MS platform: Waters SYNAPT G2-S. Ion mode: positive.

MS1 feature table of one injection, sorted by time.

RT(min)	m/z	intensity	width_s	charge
0.77	230.124	2.2e3	24	-
0.77	274.954	1.8e3	24	-
0.77	127.051	1.7e3	17	-
0.77	129.066	1.6e3	17	-
0.77	123.055	1.5e3	12	-
0.77	197.054	8.1e2	17	-
0.85	226.069	2.5e3	17	-
0.85	205.068	2.4e3	17	-
0.85	231.161	2.3e3	37	-
0.85	255.096	1.9e3	17	-
0.85	314.085	1.8e3	37	-
0.85	258.980	1.8e3	17	-
0.85	248.113	1.3e3	17	-
0.91	409.024	2.1e3	17	-
0.91	460.962	2.0e3	17	-
0.91	364.063	1.7e3	20	-
0.91	186.992	1.0e3	15	-
0.91	188.128	1.0e3	28	-
0.91	347.977	1.0e3	17	-
0.99	110.035	2.7e3	20	-
0.99	127.039	2.5e3	20	-
0.99	137.060	2.0e3	20	-
0.99	157.061	1.7e3	20	-
0.99	124.991	1.7e3	15	-
0.99	383.036	1.6e3	15	-
0.99	162.056	1.4e3	17	-
0.99	308.085	1.4e3	24	-
0.99	169.061	1.3e3	57	-
0.99	159.077	1.1e3	24	-
0.99	376.112	1.1e3	15	-
0.99	173.961	9.5e2	36	-
0.99	156.066	6.6e2	37	-
1.05	303.070	2.9e3	20	-
1.05	157.097	2.9e3	15	-
1.05	222.074	2.6e3	17	-
1.05	101.060	2.5e3	20	-
1.05	171.113	2.5e3	12	-
1.05	240.085	2.4e3	25	-
1.05	288.144	2.3e3	24	-
1.05	224.067	2.3e3	15	-
